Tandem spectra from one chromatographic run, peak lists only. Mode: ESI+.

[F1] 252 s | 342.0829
Peak m/z:
105.0301; 149.0576; 150.0617; 163.0739; 200.9818; 212.9841; 238.9989; 265.0133; 266.0175; 267.0182; 281.0326; 283.0277; 284.0311; 285.0283; 340.1178; 342.0814
rel_int:
93; 100; 9; 6; 4; 5; 15; 25; 5; 13; 6; 73; 12; 12; 5; 17

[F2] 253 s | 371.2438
Peak m/z:
84.0756; 95.0815; 107.0796; 111.0771; 115.0647; 125.0916; 125.1149; 127.1071; 128.1059; 140.1059; 147.1172; 149.0574; 151.1297; 153.0897; 171.0985; 189.1108; 190.1134; 209.0467; 217.1066; 225.1482; 227.1268; 231.1332; 251.1299; 257.0939; 268.2632; 269.2712; 282.2770; 286.1571; 299.0992; 317.2426; 319.1153; 332.6775; 353.2419; 360.0116; 362.7122; 371.2432
rel_int:
2; 1; 3; 2; 1; 3; 2; 13; 2; 2; 1; 16; 2; 2; 9; 12; 2; 3; 1; 2; 9; 2; 2; 2; 7; 2; 2; 1; 2; 2; 4; 2; 2; 2; 2; 100

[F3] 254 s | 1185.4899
Peak m/z:
233.1352; 247.1592; 325.1927; 443.2528; 503.2700; 510.2066; 585.2766; 642.4001; 645.3015; 736.0233; 756.2913; 765.3677; 799.3823; 825.3757; 853.4514; 885.3659; 945.4034; 946.4263; 1005.4109; 1006.4293; 1065.4460; 1066.4396; 1067.4597; 1125.3003; 1125.4714; 1126.4694; 1126.5349; 1127.4817; 1128.4614; 1180.6469; 1181.5432; 1182.5383; 1182.6404; 1183.5055; 1183.7031; 1185.4911
rel_int:
1; 1; 1; 1; 1; 1; 1; 1; 1; 1; 1; 1; 1; 1; 1; 1; 2; 1; 1; 2; 2; 1; 1; 1; 5; 3; 1; 2; 1; 1; 1; 1; 1; 1; 1; 100

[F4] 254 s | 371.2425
Peak m/z:
95.0820; 97.0971; 111.0774; 127.1158; 133.0801; 141.0880; 147.0765; 149.0533; 149.1257; 153.0896; 171.0990; 181.1248; 185.0614; 197.0926; 201.0605; 203.1418; 209.1501; 215.0244; 215.0604; 217.1360; 227.1535; 233.1132; 235.0156; 236.9802; 255.1715; 267.0755; 268.2679; 277.1174; 282.1228; 282.2788; 284.1212; 289.1548; 333.2499; 357.1109; 369.2635; 371.2449
rel_int:
7; 27; 11; 14; 7; 11; 8; 10; 7; 8; 23; 7; 7; 7; 7; 7; 7; 7; 7; 8; 7; 8; 8; 7; 8; 11; 24; 7; 12; 9; 10; 11; 7; 8; 9; 100

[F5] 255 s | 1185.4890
Peak m/z:
239.1437; 245.1230; 258.1351; 269.1206; 378.1451; 443.2727; 444.2694; 503.2779; 564.3066; 601.7133; 622.7213; 623.3250; 655.1890; 794.3940; 797.3288; 825.3546; 885.3802; 886.3932; 945.4080; 946.4186; 947.4003; 1005.3807; 1005.4339; 1065.4448; 1065.5055; 1066.4572; 1067.4446; 1125.4684; 1126.4801; 1127.4878; 1128.4607; 1129.4659; 1160.9789; 1181.5400; 1182.5293; 1185.4908
rel_int:
1; 1; 1; 1; 1; 1; 1; 1; 1; 1; 1; 1; 1; 1; 1; 1; 1; 1; 3; 1; 1; 1; 1; 5; 1; 2; 1; 8; 4; 2; 1; 1; 1; 1; 1; 100

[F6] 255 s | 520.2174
Peak m/z:
105.0588; 149.0563; 150.0622; 179.1104; 184.0710; 193.0868; 194.1227; 207.1337; 217.1399; 227.1281; 233.1479; 234.1480; 245.0692; 245.1916; 249.1125; 252.1456; 262.9946; 275.1198; 293.1017; 293.1421; 319.0577; 319.1839; 335.1776; 337.1256; 355.2133; 360.1656; 368.1888; 395.1259; 403.1331; 412.0513; 449.1924; 481.6914; 517.2325; 517.3110; 518.2900; 518.3221
rel_int:
7; 100; 18; 7; 35; 29; 10; 8; 8; 15; 7; 8; 9; 7; 8; 8; 15; 20; 27; 8; 8; 7; 12; 9; 7; 8; 8; 7; 8; 7; 10; 8; 8; 54; 9; 18

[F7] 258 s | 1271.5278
Peak m/z:
167.0806; 530.2998; 912.3947; 971.4282; 1031.4366; 1032.4436; 1091.4647; 1092.4816; 1093.4662; 1115.9532; 1116.4696; 1151.4857; 1152.4946; 1153.4941; 1187.6359; 1205.5525; 1211.5220; 1212.5085; 1213.2444; 1213.5028; 1214.5052; 1267.5642; 1268.8344; 1271.5293
rel_int:
1; 1; 1; 1; 2; 1; 2; 1; 1; 1; 1; 2; 2; 1; 1; 1; 4; 3; 1; 1; 1; 1; 1; 100

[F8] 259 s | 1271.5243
Peak m/z:
133.0627; 169.0951; 175.1153; 184.1338; 293.1745; 639.3834; 677.3693; 738.3107; 851.3863; 971.4408; 1031.4418; 1032.4474; 1091.4617; 1091.5327; 1092.4597; 1093.4604; 1134.1788; 1151.4927; 1152.4885; 1153.4854; 1154.4972; 1211.5096; 1212.4226; 1212.5104; 1213.5103; 1214.5028; 1239.4479; 1267.5835; 1268.5803; 1269.5272; 1271.5289
rel_int:
1; 1; 1; 1; 1; 1; 1; 1; 1; 1; 1; 1; 1; 1; 1; 1; 1; 3; 2; 1; 1; 7; 1; 4; 1; 1; 1; 1; 1; 1; 100

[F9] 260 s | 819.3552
Peak m/z:
133.0871; 169.1002; 247.0811; 271.0485; 323.1924; 337.1078; 342.1597; 377.2208; 403.2409; 424.2826; 459.2328; 471.7077; 491.6713; 504.3722; 505.2826; 507.3007; 524.3240; 577.3328; 591.2692; 691.2838; 698.2437; 700.3068; 704.2777; 721.3471; 725.9589; 755.9897; 759.3375; 760.3461; 801.5114; 815.4216; 816.1503; 816.4804; 817.4590; 817.5117; 817.8154; 819.3517
rel_int:
4; 3; 3; 3; 3; 3; 3; 3; 3; 3; 4; 4; 3; 4; 3; 4; 3; 3; 3; 3; 3; 3; 3; 3; 3; 4; 10; 3; 3; 4; 3; 10; 8; 5; 3; 100

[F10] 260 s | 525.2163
Peak m/z:
79.0484; 83.0796; 89.0476; 149.0645; 149.0910; 153.0903; 163.1083; 171.1007; 185.0674; 191.1403; 191.1924; 219.1371; 227.1256; 231.1734; 261.1078; 323.2035; 331.0560; 333.2002; 372.2326; 377.0500; 404.1694; 409.1360; 417.3054; 449.2098; 471.3176; 481.2130; 487.3485; 491.3761; 504.3419; 509.3345; 522.2291; 522.3060; 523.1912; 523.2742; 523.3274; 525.2095
rel_int:
4; 4; 5; 4; 7; 6; 7; 4; 4; 5; 4; 8; 4; 5; 7; 5; 6; 6; 4; 4; 6; 11; 6; 5; 4; 4; 6; 5; 6; 5; 6; 10; 5; 8; 25; 100

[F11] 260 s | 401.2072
Peak m/z:
109.0235; 117.9967; 124.0706; 139.0438; 139.0724; 149.0515; 151.0713; 189.0858; 193.1237; 195.0944; 219.0992; 242.1962; 269.0700; 275.2072; 289.1801; 313.1563; 317.1647; 317.9745; 345.0473; 345.1441; 345.2866; 346.1516; 347.3059; 356.9972; 359.2166; 367.0024; 367.9970; 371.2130; 377.0166; 385.2553; 397.2191; 399.0813; 399.2155; 399.3051; 399.3598; 401.2050
rel_int:
2; 1; 2; 2; 1; 2; 2; 3; 2; 1; 2; 2; 2; 2; 1; 2; 2; 1; 2; 9; 2; 2; 2; 2; 2; 1; 2; 2; 2; 2; 1; 3; 3; 2; 2; 100

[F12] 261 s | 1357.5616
Peak m/z:
167.1002; 227.1694; 367.1702; 620.3136; 645.3074; 651.2819; 687.2736; 705.3535; 757.3386; 793.4967; 827.3860; 836.7772; 937.4014; 1058.4282; 1095.4919; 1117.4800; 1118.4830; 1177.5088; 1178.5087; 1179.4458; 1219.3556; 1220.9246; 1237.5140; 1238.5275; 1239.5393; 1297.5475; 1298.5424; 1299.5546; 1299.6703; 1300.4940; 1300.5630; 1343.9695; 1353.6187; 1354.6052; 1355.5190; 1357.5631
rel_int:
1; 1; 1; 1; 1; 1; 1; 1; 1; 1; 1; 1; 1; 1; 1; 1; 1; 2; 1; 1; 1; 1; 4; 2; 1; 6; 4; 3; 1; 1; 1; 1; 2; 1; 1; 100

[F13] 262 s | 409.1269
Peak m/z:
97.0913; 123.0388; 125.0600; 133.0994; 161.1336; 163.0671; 165.0910; 181.1254; 198.9675; 199.0079; 215.0629; 218.1570; 223.1487; 238.1000; 259.0733; 263.0790; 269.1628; 275.1040; 290.2167; 293.2495; 319.2156; 327.1914; 336.1388; 336.3036; 349.1642; 351.1181; 371.2257; 387.1041; 387.1930; 392.7615; 394.9368; 403.0952; 407.1410; 407.1828; 407.2883; 409.1243
rel_int:
4; 5; 4; 5; 5; 8; 4; 6; 4; 8; 4; 4; 6; 4; 5; 5; 5; 7; 4; 9; 4; 4; 5; 6; 4; 8; 5; 7; 5; 5; 4; 6; 13; 5; 5; 100

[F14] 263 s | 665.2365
Peak m/z:
335.2179; 337.1049; 338.1071; 351.1218; 352.1208; 661.3983; 662.3546; 662.3937; 663.4318
rel_int:
5; 73; 24; 100; 25; 4; 5; 10; 19

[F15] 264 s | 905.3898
Peak m/z:
101.0516; 155.0120; 177.1138; 181.0837; 189.1225; 198.1577; 303.0410; 320.1774; 364.7027; 397.1878; 399.2122; 399.3282; 403.2180; 411.3348; 425.2313; 425.2635; 496.3338; 511.1886; 575.3102; 579.3480; 581.3529; 583.3677; 583.3959; 665.2923; 681.4001; 748.9404; 785.3429; 785.3837; 815.1204; 845.3638; 845.4163; 846.3641; 901.4863; 903.4683; 903.5261; 905.3953
rel_int:
5; 7; 6; 6; 6; 6; 7; 6; 6; 6; 11; 6; 6; 6; 6; 6; 9; 6; 6; 7; 9; 7; 9; 7; 6; 6; 6; 8; 7; 10; 7; 6; 9; 7; 11; 100

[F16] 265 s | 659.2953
Peak m/z:
337.1019; 338.1094; 345.1803; 346.1799; 657.3591
rel_int:
18; 9; 100; 11; 6

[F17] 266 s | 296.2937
Peak m/z:
81.0656; 85.0228; 98.0979; 109.0643; 131.0868; 141.1245; 147.1168; 149.0922; 153.1219; 165.0735; 165.1232; 169.1589; 182.1280; 190.1310; 213.1326; 215.1829; 217.1955; 230.8721; 231.1684; 236.1101; 237.1113; 244.2097; 247.2032; 249.2170; 250.2262; 251.2387; 259.2071; 263.2367; 267.0588; 276.1668; 277.1833; 277.2180; 277.9486; 279.2291; 294.2100; 296.2952
rel_int:
6; 8; 5; 7; 7; 14; 7; 6; 7; 9; 5; 7; 10; 7; 6; 10; 8; 6; 5; 7; 9; 6; 7; 23; 9; 10; 9; 10; 5; 8; 8; 30; 6; 12; 5; 100

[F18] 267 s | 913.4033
Peak m/z:
169.1016; 252.1777; 337.2276; 355.1914; 387.2043; 394.2208; 415.2096; 453.2997; 456.9342; 459.3138; 470.2050; 473.3203; 475.2292; 475.2748; 477.3046; 505.3143; 539.3102; 545.3222; 547.3627; 577.2546; 580.2516; 581.2545; 595.2697; 613.2999; 619.2763; 621.4113; 675.7878; 691.4046; 793.3737; 797.3198; 837.0196; 853.3741; 909.4922; 910.5226; 911.5068; 913.4021
rel_int:
6; 5; 9; 6; 6; 5; 6; 7; 9; 5; 5; 7; 6; 7; 7; 6; 6; 5; 8; 6; 5; 5; 5; 5; 5; 6; 5; 5; 8; 5; 6; 14; 8; 15; 17; 100

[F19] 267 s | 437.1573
Peak m/z:
95.0817; 115.0723; 149.0567; 165.1212; 173.1007; 177.1252; 183.0310; 183.0831; 191.1102; 197.1130; 199.0011; 221.1521; 221.1869; 227.1346; 234.1398; 239.0966; 253.1924; 261.1099; 285.0880; 291.6861; 302.1881; 337.0844; 337.1246; 338.1205; 339.2039; 340.1024; 371.7809; 375.2425; 389.1732; 416.1795; 420.2855; 420.4115; 422.2273; 431.2562; 435.2741; 437.1583
rel_int:
7; 7; 11; 7; 7; 7; 7; 9; 8; 7; 6; 9; 7; 8; 7; 7; 7; 7; 7; 9; 6; 7; 7; 7; 8; 6; 7; 8; 7; 7; 9; 8; 7; 12; 44; 100

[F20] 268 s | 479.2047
Peak m/z:
101.0642; 141.0500; 157.0874; 164.1554; 171.1118; 183.1337; 188.1015; 195.1322; 200.1467; 205.0147; 222.0856; 227.0735; 233.0792; 235.0851; 264.1953; 305.2141; 307.0988; 307.1919; 309.1778; 319.1909; 320.0907; 327.1959; 333.1996; 337.1883; 343.2515; 354.2165; 371.6826; 407.3718; 413.2978; 459.2008; 476.2740; 477.1975; 477.2787; 477.3151; 477.3853; 479.2043
rel_int:
3; 3; 4; 3; 5; 3; 3; 4; 3; 3; 3; 3; 5; 3; 3; 3; 3; 3; 6; 5; 3; 3; 3; 3; 3; 3; 3; 3; 4; 3; 4; 3; 11; 9; 3; 100

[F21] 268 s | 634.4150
Peak m/z:
133.0829; 142.0837; 154.0837; 161.1339; 172.0943; 188.1059; 285.1512; 337.0931; 365.1336; 366.1447; 367.1317; 424.3428; 436.3404; 454.3537; 455.3598; 472.3700; 631.3998; 632.3727; 632.8834
rel_int:
13; 8; 26; 5; 9; 5; 4; 4; 59; 14; 4; 7; 17; 100; 17; 9; 9; 11; 8

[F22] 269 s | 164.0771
Peak m/z:
105.0300; 106.0337; 164.0772
rel_int:
100; 10; 25

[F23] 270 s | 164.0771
Peak m/z:
105.0296; 106.0330; 164.0775
rel_int:
100; 15; 33

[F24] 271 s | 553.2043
Peak m/z:
89.0556; 105.0272; 131.0679; 133.0810; 149.0572; 150.0609; 155.1005; 171.0972; 193.0859; 194.0819; 227.1203; 249.1504; 293.2064; 341.1128; 384.1562; 533.3575; 550.3198; 551.3167; 551.3544; 551.5662; 553.2023
rel_int:
3; 4; 3; 6; 71; 4; 4; 3; 27; 4; 3; 3; 3; 4; 3; 3; 4; 3; 4; 3; 100

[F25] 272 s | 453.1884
Peak m/z:
129.0136; 131.0802; 139.0719; 149.1361; 153.0820; 159.1147; 163.1132; 189.1129; 198.1173; 211.2029; 220.0798; 225.1842; 245.1322; 247.1045; 268.1684; 292.1976; 299.2390; 302.0963; 303.1869; 317.1967; 319.2237; 348.2010; 351.2439; 354.1080; 356.2690; 382.1779; 385.1855; 393.1605; 400.2909; 411.1833; 429.0922; 436.3830; 437.3366; 438.3412; 451.3006; 453.1871
rel_int:
2; 3; 2; 2; 2; 2; 4; 3; 2; 2; 2; 3; 2; 3; 4; 3; 2; 2; 3; 5; 3; 2; 2; 2; 2; 2; 3; 18; 2; 3; 3; 2; 4; 3; 3; 100

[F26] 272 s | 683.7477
Peak m/z:
85.0962; 89.0557; 102.0616; 117.0874; 124.0756; 127.1440; 131.0690; 133.0821; 155.0992; 165.0915; 166.0852; 168.1107; 177.1118; 188.1052; 196.1103; 199.1262; 209.1156; 210.1153; 221.1370; 227.1297; 232.1260; 245.1400; 248.1317; 273.2273; 289.1806; 291.2322; 311.1972; 351.2190; 366.1376; 381.1650; 407.2090; 680.4604; 681.3940; 681.4653; 681.7448; 682.0875
rel_int:
11; 30; 16; 10; 15; 20; 11; 100; 13; 13; 21; 15; 68; 33; 10; 14; 10; 11; 17; 9; 14; 11; 10; 15; 13; 25; 15; 14; 12; 10; 18; 40; 15; 15; 57; 28

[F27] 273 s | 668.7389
Peak m/z:
85.0968; 89.0549; 102.0633; 117.0875; 124.0793; 127.1452; 131.0672; 133.0826; 144.0741; 146.0923; 155.0990; 166.0872; 168.1060; 175.0970; 177.1094; 188.1027; 199.1248; 210.1152; 221.1369; 232.1311; 243.1551; 247.2058; 254.1366; 267.1736; 272.8265; 287.1711; 289.1913; 291.2323; 292.2357; 333.2151; 335.2184; 393.1636; 407.2065; 451.2289; 495.2515; 667.0507
rel_int:
31; 50; 17; 14; 26; 20; 17; 100; 45; 26; 16; 40; 20; 17; 44; 28; 22; 29; 32; 28; 20; 18; 23; 16; 17; 16; 16; 43; 19; 20; 18; 24; 27; 26; 16; 37

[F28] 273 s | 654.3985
Peak m/z:
80.0504; 85.0962; 87.0388; 89.0549; 121.0622; 124.0782; 133.0833; 144.0741; 146.0926; 155.0970; 166.0878; 175.0923; 177.1109; 188.1044; 199.1167; 210.1169; 221.1376; 247.2083; 254.1403; 267.1766; 287.1455; 291.2298; 298.1714; 298.6715; 311.2002; 311.7009; 321.2414; 333.2144; 365.1362; 407.2028; 451.2281; 495.2553; 651.4222; 652.0425; 652.4025; 652.7252
rel_int:
18; 23; 20; 91; 26; 15; 100; 32; 24; 20; 60; 22; 74; 38; 17; 37; 38; 39; 26; 15; 15; 23; 22; 16; 19; 13; 17; 22; 26; 23; 18; 16; 14; 32; 56; 54

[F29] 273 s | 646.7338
Peak m/z:
85.0961; 87.0397; 89.0555; 102.0640; 117.0881; 121.0609; 124.0779; 127.1458; 131.0678; 133.0819; 144.0774; 146.0905; 155.0977; 165.0931; 166.0898; 168.1049; 175.0976; 177.1106; 188.1016; 190.1179; 199.1241; 210.1175; 221.1384; 232.1317; 243.1526; 247.2043; 265.1591; 289.1883; 291.2317; 292.2356; 309.1738; 311.2043; 333.2123; 451.2331; 495.2560; 645.0355
rel_int:
21; 28; 62; 20; 21; 21; 32; 16; 18; 100; 18; 14; 23; 14; 21; 20; 13; 72; 23; 15; 36; 20; 27; 14; 14; 17; 16; 13; 33; 11; 12; 14; 13; 16; 10; 17

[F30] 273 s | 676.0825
Peak m/z:
87.0395; 89.0556; 117.0859; 124.0784; 127.1462; 131.0665; 133.0831; 144.0740; 155.1003; 165.0877; 166.0911; 168.1030; 175.0957; 177.1110; 188.0999; 199.1257; 211.2056; 212.2113; 221.1395; 243.1504; 247.2041; 265.1638; 289.1890; 291.2314; 333.2128; 335.2199; 335.2577; 337.1023; 338.1100; 365.1360; 366.1433; 367.1416; 377.2445; 381.1782; 674.0452; 674.3856
rel_int:
10; 34; 10; 17; 8; 13; 78; 16; 8; 10; 10; 12; 18; 39; 11; 11; 37; 9; 19; 17; 11; 8; 8; 24; 14; 14; 9; 41; 14; 100; 27; 14; 8; 8; 13; 13

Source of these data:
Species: Homo sapiens
Acquired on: maXis
Sample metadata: material: skin; clinical group: healthy
Dataset: DrugMetabolism
Accession: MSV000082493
